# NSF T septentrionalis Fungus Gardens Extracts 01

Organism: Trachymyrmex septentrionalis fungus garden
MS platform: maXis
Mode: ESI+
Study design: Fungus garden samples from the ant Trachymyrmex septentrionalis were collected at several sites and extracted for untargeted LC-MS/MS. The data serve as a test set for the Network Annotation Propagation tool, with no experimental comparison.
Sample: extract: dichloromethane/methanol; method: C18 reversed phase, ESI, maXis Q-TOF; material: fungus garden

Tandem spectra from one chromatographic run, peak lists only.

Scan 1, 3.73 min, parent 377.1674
343.1904; 92
341.2420; 98
339.2184; 90
312.9484; 87
265.0822; 89
247.0809; 94
242.1445; 120
235.1289; 93
234.1103; 1000
232.0943; 152
230.9586; 94
200.9394; 82
192.0643; 355
178.0495; 275

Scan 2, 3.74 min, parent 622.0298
622.0270; 1000
611.7613; 110
542.7866; 111
540.0173; 308
531.1633; 84
455.9812; 97
432.0138; 134
427.9986; 85
414.9510; 187
413.2628; 83
402.1292; 172
387.8527; 85
212.9737; 102
180.0758; 117

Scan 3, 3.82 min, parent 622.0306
622.0268; 1000
541.0027; 100
539.9985; 103
506.6020; 93
485.9878; 109
413.0024; 122
409.0935; 115
405.0988; 116
390.0563; 116
379.0623; 117
348.4069; 130
298.1198; 114
284.9310; 93
277.0903; 93

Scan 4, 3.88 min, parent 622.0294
622.0261; 1000
587.3638; 134
540.0027; 203
512.8651; 146
480.5202; 134
435.9701; 113
423.9913; 122
419.9022; 153
414.2558; 110
404.4943; 192
387.0109; 158
351.1715; 142
320.0411; 130
287.8924; 130

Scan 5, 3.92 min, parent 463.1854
463.1815; 1000
449.1626; 153
422.0473; 146
364.9736; 96
347.0779; 117
319.0697; 87
300.1049; 127
277.1802; 155
264.8209; 99
256.9386; 101
254.8115; 197
209.0747; 103
200.0432; 146
192.1007; 188

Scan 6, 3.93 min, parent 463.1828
463.1866; 1000
443.2231; 180
439.2029; 226
421.8441; 170
345.2206; 155
340.0922; 184
300.9543; 161
289.1328; 277
285.0216; 153
277.1778; 166
272.9465; 172
270.9754; 176
232.0413; 182
200.1084; 149

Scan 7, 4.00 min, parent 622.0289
622.0300; 1000
604.2670; 98
602.2425; 97
558.0005; 142
539.9955; 287
461.4748; 98
453.0942; 113
443.9660; 107
430.1808; 110
395.4800; 168
393.9852; 110
385.0296; 95
279.1283; 136
273.1021; 117

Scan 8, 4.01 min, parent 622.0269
622.0275; 1000
585.2355; 101
514.2282; 107
500.2590; 105
482.9787; 98
479.7453; 93
471.1354; 96
423.5063; 101
423.1189; 98
393.9755; 104
381.1726; 96
340.9258; 101
315.0135; 104
176.1315; 137

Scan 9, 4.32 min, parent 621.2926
521.8976; 325
498.0595; 424
495.8688; 446
427.9038; 398
406.4780; 355
400.8669; 299
388.9542; 320
388.9284; 346
385.0500; 468
326.0882; 312
269.0991; 502
268.0977; 1000
224.9552; 377
213.1260; 476

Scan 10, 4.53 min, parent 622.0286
622.0320; 1000
554.0875; 133
522.3088; 123
520.8538; 101
477.0013; 108
440.9590; 100
401.1248; 137
349.0122; 113
290.9195; 140
276.0834; 135
245.0576; 101
225.0780; 107
209.1327; 133
180.9778; 104

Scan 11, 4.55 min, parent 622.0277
622.0291; 1000
577.1318; 126
564.8182; 153
555.3011; 151
540.0010; 292
472.0317; 144
470.8241; 116
433.2078; 136
408.1652; 126
341.9199; 136
334.9505; 143
331.9500; 133
295.8670; 228
191.0712; 114

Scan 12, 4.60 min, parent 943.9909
943.9983; 1000
941.4520; 123
828.2538; 122
794.9271; 141
793.6857; 182
668.9198; 138
660.1864; 206
591.0083; 141
549.1861; 123
513.2131; 127
508.9785; 159
374.7909; 138
339.2043; 127
293.9614; 143

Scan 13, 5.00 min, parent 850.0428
808.9954; 150
808.0770; 162
808.0016; 1000
785.1044; 178
700.0619; 122
603.5349; 116
598.7719; 155
555.3188; 115
482.1571; 127
427.3145; 132
349.9451; 130
328.8659; 153
295.0943; 129
252.1098; 138

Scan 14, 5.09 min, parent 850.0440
809.0049; 196
808.0006; 1000
617.3858; 156
603.0937; 140
567.0660; 122
517.1208; 152
495.9817; 119
488.6567; 138
460.2150; 165
310.7639; 170
295.0593; 161
251.1118; 149
247.0986; 140
232.9004; 119

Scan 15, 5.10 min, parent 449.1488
447.3392; 130
428.8551; 138
417.1168; 128
394.0716; 146
390.0377; 193
361.0352; 187
351.1516; 113
351.0251; 181
337.0264; 1000
314.1109; 146
294.9622; 175
261.0019; 113
195.1052; 121
195.0417; 121

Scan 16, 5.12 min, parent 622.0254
622.0288; 1000
533.9797; 93
499.8961; 93
482.1006; 104
454.0664; 97
429.2488; 102
396.2679; 104
371.9568; 102
369.0999; 109
361.0082; 112
351.9464; 117
337.0970; 123
273.9435; 126
224.8215; 102

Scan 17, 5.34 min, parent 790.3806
409.1621; 939
388.1824; 192
387.1801; 1000
281.1044; 44
267.1237; 410
249.1150; 55

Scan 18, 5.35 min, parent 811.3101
427.1366; 113
426.1393; 174
425.1364; 1000
409.1651; 110

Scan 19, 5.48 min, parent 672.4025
672.4113; 337
669.4252; 161
629.4095; 188
628.4160; 937
627.1043; 166
622.2106; 164
610.4041; 154
541.2184; 161
533.7864; 162
234.1118; 167
231.0874; 149
230.0959; 590
187.0938; 186
185.0988; 1000

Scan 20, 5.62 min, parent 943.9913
943.9965; 1000
818.6785; 214
673.8846; 127
670.1727; 141
626.9609; 138
558.6206; 180
532.9566; 148
497.2896; 122
397.1387; 126
380.9723; 119
350.1781; 124
327.2404; 163
237.0730; 166
220.9157; 136

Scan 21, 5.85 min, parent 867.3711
810.9659; 77
778.8632; 86
774.0345; 75
608.2145; 68
604.5377; 91
581.0817; 69
521.0128; 112
455.1644; 169
454.1662; 325
453.1648; 1000
438.1898; 134
437.1920; 175
432.2052; 77
327.0758; 117

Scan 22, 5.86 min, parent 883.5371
822.0536; 98
801.4220; 88
800.0440; 87
799.0673; 98
744.1299; 85
624.5029; 93
551.1111; 101
482.1544; 87
471.4238; 107
438.1966; 330
437.1935; 1000
353.0205; 88
283.0141; 117
281.1821; 115

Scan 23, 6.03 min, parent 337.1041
337.1021; 1000
320.2021; 91
306.0989; 99
277.8646; 105
268.1105; 91
264.9487; 121
257.2760; 91
256.2576; 188
237.9442; 141
202.1107; 140
199.9650; 141

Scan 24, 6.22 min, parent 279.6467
250.1073; 82
240.1023; 1000
239.1182; 82
235.1009; 98
196.9541; 63
193.0994; 43
192.9554; 87
184.0727; 433
181.0251; 153

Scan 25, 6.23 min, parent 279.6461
261.0758; 361
258.0521; 380
253.1452; 314
252.9410; 442
251.1424; 365
243.1212; 332
240.1037; 1000
230.1404; 296
228.9931; 453
203.1097; 321
184.0658; 336
181.0483; 296
181.0278; 683
171.1278; 485

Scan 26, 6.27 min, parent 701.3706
701.3657; 1000
596.4067; 122
593.1132; 155
583.7885; 147
583.3117; 143
538.7270; 175
527.3308; 111
475.7178; 127
435.7060; 147
396.2737; 157
350.8933; 114
337.2302; 142
313.2761; 146
253.1641; 140

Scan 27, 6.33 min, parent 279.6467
272.9983; 232
269.1048; 184
263.1270; 300
244.0268; 348
241.0984; 225
240.0997; 676
228.9772; 1000
226.1020; 271
226.0142; 312
218.0701; 237
210.9681; 722
192.9585; 459
184.0733; 633
162.9487; 184

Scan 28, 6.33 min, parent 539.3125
502.3329; 113
502.2557; 42
484.2505; 77
483.2473; 1000
473.1940; 51
337.2748; 85

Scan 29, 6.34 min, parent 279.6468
273.0092; 607
261.1784; 408
259.1192; 466
250.1107; 382
246.9909; 665
244.0212; 377
240.0950; 502
228.9817; 759
226.0341; 482
224.1047; 1000
210.9630; 372
203.1442; 435
192.9588; 414
184.0729; 858

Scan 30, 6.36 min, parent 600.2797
558.2703; 155
542.3188; 491
502.2593; 197
484.2684; 371
483.2498; 1000
457.1823; 224
455.6925; 187
447.1687; 218
430.0812; 191
411.1446; 189
338.9152; 260
337.2645; 164
294.0219; 185
197.1331; 159
